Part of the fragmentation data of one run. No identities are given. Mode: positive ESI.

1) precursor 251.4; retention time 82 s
251.4 100
251.4 35
161.3 33
251.4 27
123.2 23
233.3 20
189.3 17
101.2 17
59.1 15
233.4 6

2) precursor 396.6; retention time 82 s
138.2 100
168.2 48
218.3 29
396.6 24
126.2 23
379.5 21
396.6 20
200.3 16
173.5 13
186.3 12

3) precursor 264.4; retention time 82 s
264.4 100
264.4 88
126.2 63
84.1 34
264.5 20
154.2 10
232.3 9
246.4 9
196.3 9
214.3 7

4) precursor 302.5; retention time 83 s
302.5 100
202.3 83
302.4 29
162.2 20
145.2 18
302.5 14
70.1 10
85.1 9
173.5 9
302.5 7

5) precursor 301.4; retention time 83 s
301.4 100
301.5 43
226.3 19
202.3 15
286.4 15
213.3 14
301.5 10
223.3 10
301.4 9
208.3 7

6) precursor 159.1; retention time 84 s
159.2 100
56.0 40
115.1 25
73.0 13
159.2 13
99.1 13
118.1 11
91.1 11
91.0 10
71.1 9

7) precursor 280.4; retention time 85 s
280.4 100
280.5 45
280.4 13
280.4 11
263.4 5
123.2 5
245.4 5
173.5 4
262.4 3
220.3 3

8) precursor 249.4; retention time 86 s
249.4 100
187.3 54
231.3 31
249.4 19
172.3 18
158.3 15
202.3 13
144.2 12
213.3 10
203.3 9

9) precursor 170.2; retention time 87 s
128.2 100
111.2 74
83.1 61
82.1 23
110.2 20
84.1 16
55.1 14
170.3 11
86.1 11
170.2 10

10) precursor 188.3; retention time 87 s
128.2 100
111.2 59
170.2 39
83.1 34
84.1 31
126.2 18
82.1 14
110.2 13
86.1 10
60.1 8

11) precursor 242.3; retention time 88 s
132.1 100
178.2 80
242.3 59
150.1 56
160.1 53
242.4 23
242.4 21
116.1 21
134.1 10
242.4 10

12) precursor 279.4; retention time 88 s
279.4 100
279.4 45
219.3 32
279.4 25
149.2 18
201.2 9
261.4 7
173.5 5
216.1 4
179.3 4

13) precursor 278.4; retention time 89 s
278.4 100
278.4 98
219.3 19
278.4 12
111.2 11
118.2 11
246.4 11
278.5 10
83.1 7
129.2 6

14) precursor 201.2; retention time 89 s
132.1 100
150.1 53
160.1 23
178.2 22
114.1 18
116.1 16
123.2 14
95.2 12
81.2 12
151.2 9

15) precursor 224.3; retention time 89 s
114.1 100
142.1 53
224.4 30
160.1 21
224.4 18
132.1 16
93.2 13
98.1 10
57.0 9
165.2 9

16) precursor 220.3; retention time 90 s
220.4 100
128.2 31
170.2 28
220.3 13
111.2 13
220.4 12
84.1 9
120.2 9
126.2 8
83.1 6

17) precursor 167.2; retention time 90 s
85.0 100
121.2 98
103.1 23
167.2 20
154.2 20
120.2 13
167.2 12
167.3 11
79.1 10
121.1 10

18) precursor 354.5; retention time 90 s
75.1 100
354.5 68
354.6 26
354.5 22
85.1 20
249.1 16
173.5 16
147.2 11
337.4 10
337.5 9

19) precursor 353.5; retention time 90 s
75.1 100
353.5 49
353.5 24
249.1 21
85.1 14
147.2 11
175.3 10
174.3 9
353.6 9
336.4 8

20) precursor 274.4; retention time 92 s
274.4 100
274.4 82
200.3 17
228.3 16
274.5 16
182.3 13
274.4 12
238.3 11
152.2 11
173.5 8

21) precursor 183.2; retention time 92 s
114.1 100
132.1 57
73.0 21
160.1 19
57.0 14
142.1 12
91.0 11
119.1 8
123.2 7
155.1 7

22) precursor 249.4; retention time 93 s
249.4 100
187.3 17
231.3 14
249.4 9
249.3 7
172.3 6
158.3 5
139.2 5
232.3 4
249.3 4

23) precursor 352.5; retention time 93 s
174.3 100
352.5 61
160.3 37
352.5 37
352.6 22
74.1 17
88.2 17
335.5 14
98.2 14
118.2 12

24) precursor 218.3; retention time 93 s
218.3 100
126.2 70
177.1 65
182.3 62
158.2 61
84.1 56
140.2 44
218.4 41
98.2 36
115.1 34

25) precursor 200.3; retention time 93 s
115.1 100
158.2 68
200.3 62
98.2 50
126.2 48
182.3 47
140.2 44
56.0 41
108.2 37
132.1 35

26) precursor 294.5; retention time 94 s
294.5 100
294.4 20
294.5 18
212.1 8
277.4 7
120.2 6
262.4 5
132.1 5
173.5 4
230.2 3

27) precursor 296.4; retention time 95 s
296.4 100
296.5 39
88.1 24
238.3 14
236.4 14
178.3 9
194.3 5
296.5 4
254.4 4
251.2 3

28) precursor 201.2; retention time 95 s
132.1 100
116.1 43
160.1 29
114.1 18
150.1 18
123.2 13
95.2 10
81.2 10
178.2 9
201.3 7

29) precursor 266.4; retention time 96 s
266.4 100
266.4 29
188.2 23
266.4 16
136.2 9
266.5 6
266.4 6
192.2 6
266.4 6
220.3 5

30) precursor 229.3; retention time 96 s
170.2 100
128.2 79
111.2 68
84.1 60
83.1 59
126.2 41
110.2 32
98.2 29
60.1 23
229.4 22

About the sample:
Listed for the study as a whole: Synechococcus, environmental samples
MS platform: Orbitrap ID-X
Study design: Interlaboratory comparison of LC-MS analysis of marine dissolved organic matter and algal extracts. Samples include algal extracts (A), a mixture (M), and dilutions/mixtures thereof, with blanks and QC mixes measured in triplicate in positive mode.
This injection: method: Orbitrap ID-X, positive mode, MS2; extract: PPL solid-phase extraction
Project: DOM Interlab-LCMS 2021 - lab13
MassIVE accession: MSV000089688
